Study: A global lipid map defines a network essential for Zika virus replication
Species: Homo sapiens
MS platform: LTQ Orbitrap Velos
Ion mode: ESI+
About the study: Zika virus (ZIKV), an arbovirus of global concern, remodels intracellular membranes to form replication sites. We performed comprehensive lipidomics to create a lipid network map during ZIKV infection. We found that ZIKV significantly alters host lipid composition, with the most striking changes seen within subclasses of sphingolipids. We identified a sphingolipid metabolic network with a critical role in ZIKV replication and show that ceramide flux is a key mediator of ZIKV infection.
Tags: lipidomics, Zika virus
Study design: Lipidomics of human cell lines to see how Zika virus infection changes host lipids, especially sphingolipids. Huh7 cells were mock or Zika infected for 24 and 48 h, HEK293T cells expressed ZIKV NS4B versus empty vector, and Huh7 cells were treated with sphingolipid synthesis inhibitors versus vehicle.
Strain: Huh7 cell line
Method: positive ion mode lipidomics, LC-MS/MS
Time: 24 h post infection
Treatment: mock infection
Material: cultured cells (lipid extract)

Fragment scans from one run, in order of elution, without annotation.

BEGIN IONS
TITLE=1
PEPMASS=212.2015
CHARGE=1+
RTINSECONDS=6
123.1082 17
124.9603 12
126.1549 15
127.1146 4
135.1440 7
140.0687 5
153.1993 100
194.0523 35
195.1468 7
END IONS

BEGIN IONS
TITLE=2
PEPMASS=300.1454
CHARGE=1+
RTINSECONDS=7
168.1823 19
212.9850 7
228.1581 13
237.2288 11
240.2122 28
241.0645 7
242.0661 12
242.9320 7
254.1129 24
258.2251 11
259.0615 9
259.8717 18
264.2256 9
270.9314 37
277.2513 5
282.0103 88
283.2339 100
285.2885 13
END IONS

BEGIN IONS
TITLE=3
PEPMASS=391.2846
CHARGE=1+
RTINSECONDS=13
113.1086 13
149.0007 97
150.0379 56
153.0153 7
164.9667 5
167.1146 49
168.0249 17
228.9337 10
279.1667 27
280.1745 100
292.8507 6
302.8529 5
303.9984 13
306.9475 34
307.9393 20
308.9507 10
310.0568 24
310.9061 49
320.2105 14
328.9970 22
332.0016 16
333.0246 53
334.1639 32
334.8372 10
344.0929 4
346.3147 15
348.0042 43
349.0319 31
351.1284 60
353.9989 7
360.2184 16
364.9225 7
374.0513 24
375.1219 16
376.3844 7
389.6823 11
END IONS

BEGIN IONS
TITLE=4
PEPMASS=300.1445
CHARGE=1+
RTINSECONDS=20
156.9879 4
160.0983 10
168.1027 13
226.1945 9
240.9997 15
242.2063 28
256.0037 5
259.1237 9
272.1891 12
281.7186 7
283.1908 100
END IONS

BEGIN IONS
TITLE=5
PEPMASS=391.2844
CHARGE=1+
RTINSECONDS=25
128.9305 5
149.0066 81
149.9852 19
167.0011 19
168.1365 15
192.1005 7
209.2041 8
262.2130 40
272.1188 7
279.0527 30
280.2238 100
291.0520 16
306.9949 45
307.8798 12
310.0248 16
310.9810 20
315.6993 11
321.1792 8
324.9054 6
328.8611 15
329.8077 6
332.1480 19
333.4055 7
334.1248 31
334.8441 7
346.7189 16
347.8611 16
350.9618 6
352.1562 8
353.0199 12
356.7693 5
364.1972 5
365.2454 5
366.1061 7
374.2323 32
375.2439 20
END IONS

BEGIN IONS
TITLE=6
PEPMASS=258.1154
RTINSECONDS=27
108.9992 5
183.1179 12
201.1087 5
202.1207 5
212.0105 6
215.9813 38
216.9711 23
217.8528 4
223.1722 8
230.2614 12
237.9874 19
240.2507 100
241.1556 59
242.7664 10
END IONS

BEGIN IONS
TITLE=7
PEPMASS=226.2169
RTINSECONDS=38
122.1532 16
138.1674 13
140.1766 5
166.1799 26
167.1724 84
182.1573 15
199.2502 8
209.2475 100
END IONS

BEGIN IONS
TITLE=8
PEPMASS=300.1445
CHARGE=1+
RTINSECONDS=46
138.1577 15
168.9432 6
172.0363 10
197.9583 10
201.1661 19
211.7548 11
213.0536 21
214.9571 10
216.2753 5
226.1045 11
240.9718 50
244.2899 6
247.1998 14
254.2998 49
256.8810 6
258.2618 16
259.0755 30
270.7168 13
273.9922 13
282.2185 30
283.1989 100
283.9497 10
END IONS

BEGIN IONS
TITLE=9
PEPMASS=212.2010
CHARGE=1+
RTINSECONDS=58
122.0773 5
123.0697 23
125.1365 6
127.0160 10
133.0887 7
136.0917 9
140.0855 25
153.1286 100
153.9937 17
155.1077 4
170.1843 13
177.0994 11
194.1825 34
195.1839 7
END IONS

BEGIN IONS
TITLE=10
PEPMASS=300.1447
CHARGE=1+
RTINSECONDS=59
128.0429 7
198.0139 4
214.9349 8
240.1330 25
241.0106 8
243.0122 11
246.3081 4
256.1082 5
258.1812 7
259.0558 9
282.1890 15
283.2116 100
END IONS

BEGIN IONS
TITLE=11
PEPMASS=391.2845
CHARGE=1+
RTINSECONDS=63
113.1397 43
149.0351 100
149.9506 50
167.1195 25
167.9354 5
218.1094 5
229.0818 5
255.9451 11
261.0804 7
262.1975 9
279.1570 21
280.1612 64
281.0768 7
307.0611 20
307.8708 10
309.9966 21
310.9398 16
328.8140 32
330.1724 6
331.9894 28
332.9729 20
335.0126 6
338.0582 10
348.0090 40
349.3406 6
351.1205 9
353.1084 10
355.9917 16
356.8888 4
359.3363 7
369.0917 9
369.7637 5
374.0349 57
375.2286 7
384.3818 16
391.2817 7
END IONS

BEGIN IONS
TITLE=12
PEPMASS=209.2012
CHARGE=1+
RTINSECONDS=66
85.0915 10
95.1094 8
107.1187 5
139.1351 34
149.0435 70
151.0897 20
165.9046 23
167.1206 15
191.0529 100
192.1378 13
END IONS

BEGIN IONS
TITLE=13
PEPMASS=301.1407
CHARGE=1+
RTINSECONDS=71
112.9677 1
127.0162 1
128.9536 2
180.9040 1
204.2398 1
213.2051 1
218.8656 1
240.2326 2
245.0801 1
252.1166 1
258.9148 1
301.1436 100
END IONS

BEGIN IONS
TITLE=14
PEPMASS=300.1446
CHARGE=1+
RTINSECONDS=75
170.2129 17
200.0301 15
211.7994 5
215.0230 10
218.1021 16
226.2874 13
239.9981 12
241.0527 13
242.0749 8
243.0330 4
244.2962 17
254.1086 5
255.1710 29
257.1074 4
258.0140 12
259.0404 7
273.2603 19
279.8973 10
282.1783 26
283.1584 100
290.8738 31
END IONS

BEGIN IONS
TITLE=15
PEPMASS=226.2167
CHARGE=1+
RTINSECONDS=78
72.1055 41
113.1531 18
122.0577 4
123.0939 15
125.0169 19
127.1621 18
129.0216 7
144.9458 9
149.1195 13
150.0954 6
152.1990 8
155.1726 18
163.0670 5
166.1315 82
167.2040 83
168.2141 34
169.0155 12
180.0939 28
190.1789 23
192.0830 14
208.2652 100
209.1724 28
212.8183 7
END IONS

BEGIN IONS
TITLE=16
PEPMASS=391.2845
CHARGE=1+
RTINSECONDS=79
114.1394 10
148.9888 100
150.0355 12
166.9531 19
168.0396 38
245.1951 8
260.1293 14
262.1278 58
266.1330 6
279.1585 40
280.0993 64
290.1492 11
290.8595 7
302.0576 7
307.0214 42
308.1555 22
308.9055 13
311.0594 47
311.8170 17
329.0396 28
330.0764 27
331.9679 11
333.0492 41
334.0170 24
335.0982 15
347.2074 8
347.9969 22
351.2252 17
352.0991 6
356.3143 10
357.4236 17
363.7708 11
370.6843 11
374.2083 81
375.1926 43
384.3717 22
END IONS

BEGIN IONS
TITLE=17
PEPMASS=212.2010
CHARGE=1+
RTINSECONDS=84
109.0771 4
123.1574 15
126.1555 9
138.1424 6
140.1308 14
153.1572 100
154.1758 31
155.0891 6
156.9378 10
194.2001 18
195.2003 17
END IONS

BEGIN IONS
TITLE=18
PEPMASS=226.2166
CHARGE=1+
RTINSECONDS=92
63.0356 9
85.1124 14
105.0864 8
108.0004 16
110.9545 8
114.1554 6
124.0891 6
126.1552 21
141.1806 17
155.1057 69
166.2106 100
180.1200 13
184.1978 18
189.1596 10
191.0167 6
208.2494 67
209.2036 20
END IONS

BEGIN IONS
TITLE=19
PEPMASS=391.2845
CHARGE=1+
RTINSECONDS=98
107.0931 6
113.1344 17
149.0022 100
149.9880 52
166.8317 19
235.1864 7
245.1755 7
261.2662 6
262.2342 24
279.1757 45
280.2185 96
283.0092 9
285.2301 12
300.3212 7
302.2813 7
306.9492 48
310.0506 18
311.1089 53
316.1565 7
322.1034 15
328.9054 75
330.1392 25
332.1880 40
333.0631 26
334.1406 72
335.1906 17
336.1782 8
348.1579 28
351.8375 11
357.0247 5
360.2331 15
369.3095 9
373.2688 10
374.4067 65
375.3722 44
376.2432 22
END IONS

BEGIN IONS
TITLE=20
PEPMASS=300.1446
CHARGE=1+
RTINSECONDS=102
139.1099 20
152.1994 6
212.1856 6
214.9281 11
219.0033 8
225.8401 5
228.7673 7
230.2581 8
242.0293 13
242.9997 6
256.1769 18
258.9491 10
272.2824 10
282.1593 36
283.1660 100
END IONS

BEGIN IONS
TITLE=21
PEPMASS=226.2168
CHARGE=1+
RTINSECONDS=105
80.9649 7
119.0987 9
121.9423 8
123.1469 12
126.1350 6
138.1278 8
139.0649 6
140.1785 15
141.0575 5
142.1613 5
148.0520 9
152.1351 15
155.1649 14
166.2123 14
167.2148 100
168.1552 45
180.1776 10
183.1135 6
193.1401 16
210.1649 8
END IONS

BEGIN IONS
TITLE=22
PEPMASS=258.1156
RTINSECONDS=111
68.9873 10
89.1254 20
98.0795 100
170.1974 12
171.0920 30
185.9842 9
194.0796 29
204.1545 37
213.1142 37
223.1841 36
241.2594 68
END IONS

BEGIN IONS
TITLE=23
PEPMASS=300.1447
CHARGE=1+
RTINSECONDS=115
144.0343 6
144.9458 7
160.8899 14
170.1300 4
196.1182 5
213.2032 11
218.9314 5
226.1059 6
239.0536 13
240.1455 12
240.9629 5
243.1169 13
256.0476 11
257.3217 11
258.0535 15
258.9473 4
264.0433 43
271.2077 13
272.3172 22
282.1388 79
283.1944 100
END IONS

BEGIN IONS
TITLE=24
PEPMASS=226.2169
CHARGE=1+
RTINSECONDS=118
128.1507 21
129.0742 5
138.1263 33
145.1624 11
153.9546 10
155.1652 7
166.2077 40
167.1535 51
167.8475 10
170.1760 6
184.1176 7
190.9993 5
208.1619 100
209.1855 31
210.1697 4
END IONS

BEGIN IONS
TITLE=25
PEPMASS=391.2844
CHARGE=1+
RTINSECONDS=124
114.1530 9
149.1010 65
150.1123 37
167.0594 11
259.8882 7
262.1814 16
279.2823 40
280.1984 100
307.0337 7
307.7647 10
310.9663 34
325.2880 10
330.1533 13
331.1183 13
332.1044 20
333.0818 17
335.1472 23
348.1064 28
349.1273 9
350.0211 15
351.0395 43
353.1139 7
357.0184 15
369.2528 6
374.2437 29
375.0628 19
377.3361 8
384.3709 9
END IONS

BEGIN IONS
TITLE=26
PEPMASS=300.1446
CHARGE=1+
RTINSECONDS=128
139.1241 6
168.0777 16
192.0860 15
199.0018 12
202.1269 7
214.9283 12
218.8474 9
219.9750 7
229.1604 23
230.1059 21
241.0417 80
241.9875 16
256.0721 18
258.9857 9
259.9716 12
260.7712 19
265.2694 13
275.0259 11
282.1985 100
283.1492 80
END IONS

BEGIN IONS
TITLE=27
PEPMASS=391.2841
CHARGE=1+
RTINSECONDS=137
148.9418 100
149.9847 40
194.1665 6
221.2100 15
244.7663 6
260.0305 5
262.9813 5
275.0832 5
279.2469 13
280.1735 60
295.1335 6
307.1160 5
317.1958 7
328.8630 4
332.0747 14
333.1598 7
334.9064 15
337.1260 18
342.3162 5
347.3351 6
348.2011 5
351.1937 22
353.7971 16
354.9325 8
355.9648 10
356.8682 58
361.2713 9
369.1412 32
374.1075 13
375.0935 49
384.2572 18
END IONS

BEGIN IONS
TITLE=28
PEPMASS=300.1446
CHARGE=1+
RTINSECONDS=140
194.9863 6
254.3145 4
257.0706 6
258.1758 7
265.1031 6
282.3187 26
283.2162 100
END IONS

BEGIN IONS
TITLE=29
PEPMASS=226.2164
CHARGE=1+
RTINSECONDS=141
100.0968 7
127.0857 6
141.1617 5
142.9529 5
154.1962 5
166.1284 5
180.1547 5
208.1042 100
209.1011 28
END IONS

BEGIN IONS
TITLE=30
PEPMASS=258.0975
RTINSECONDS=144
123.1123 6
142.1105 28
142.9558 7
170.9745 6
173.1183 11
184.1312 7
196.1702 6
198.2514 15
200.1278 13
216.1715 6
223.7907 7
240.0182 100
241.1411 43
END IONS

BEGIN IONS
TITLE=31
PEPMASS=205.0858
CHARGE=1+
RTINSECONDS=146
96.0676 23
119.1340 19
162.1277 48
163.0269 23
176.9781 25
205.0897 100
END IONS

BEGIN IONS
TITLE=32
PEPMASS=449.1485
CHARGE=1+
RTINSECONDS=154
128.9533 15
177.0647 5
260.9930 14
308.9349 4
337.0234 57
393.0861 100
449.1435 29
END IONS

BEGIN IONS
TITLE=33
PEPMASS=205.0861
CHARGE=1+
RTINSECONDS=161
135.1570 8
146.9464 5
148.9482 100
160.9707 8
162.9714 14
187.2408 30
END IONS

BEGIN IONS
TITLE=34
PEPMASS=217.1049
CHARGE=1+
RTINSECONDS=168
155.0483 39
158.0111 37
159.1967 6
175.1362 15
185.1202 12
189.1371 10
199.1497 100
199.9966 17
END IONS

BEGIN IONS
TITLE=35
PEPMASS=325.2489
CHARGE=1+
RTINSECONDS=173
255.1605 8
272.2026 26
273.1650 21
290.2273 100
291.1906 12
307.2662 28
308.2338 70
END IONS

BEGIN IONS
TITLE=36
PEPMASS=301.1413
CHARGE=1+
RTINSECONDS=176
102.1152 7
113.0357 6
135.0946 6
149.0925 6
168.1439 16
169.0829 16
170.8987 19
189.0908 16
204.1475 7
209.2038 6
218.9406 85
227.1597 31
234.9797 18
237.1994 5
241.2681 5
243.0155 16
244.2221 23
245.0636 16
255.1956 28
256.2883 6
257.1772 8
273.2260 26
276.9576 6
283.1400 100
284.1312 35
END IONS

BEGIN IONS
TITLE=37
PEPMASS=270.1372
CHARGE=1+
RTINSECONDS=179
88.1142 12
103.1208 48
113.0609 13
145.0266 7
151.1832 4
180.9583 4
195.1506 9
205.0406 6
209.1267 39
211.1587 11
228.1821 17
253.2355 100
END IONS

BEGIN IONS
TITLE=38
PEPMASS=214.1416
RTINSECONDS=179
141.0010 4
155.0805 2
155.1168 3
158.0265 6
196.1707 2
214.1415 100
END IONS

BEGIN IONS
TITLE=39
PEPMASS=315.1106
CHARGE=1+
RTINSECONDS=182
98.9357 14
118.0233 17
128.9531 100
147.0801 66
164.8125 16
187.1116 26
203.0066 23
204.0016 15
269.1909 27
274.9178 14
274.9364 16
284.7551 15
297.1865 20
END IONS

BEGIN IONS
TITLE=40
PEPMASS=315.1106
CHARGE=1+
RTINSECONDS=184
102.0525 53
112.9757 8
115.1314 11
117.0525 7
119.1305 6
123.1452 11
147.0847 30
163.0486 5
175.1005 11
187.1623 44
198.9910 11
209.2551 12
232.8171 5
242.2012 12
249.0836 10
251.1404 6
254.8977 47
256.0503 13
257.0006 39
258.0997 12
259.2083 36
259.8197 12
268.2240 6
269.2492 32
272.0334 10
273.1299 26
283.1075 8
287.1208 11
288.2680 31
297.0997 100
298.2708 60
303.0414 14
END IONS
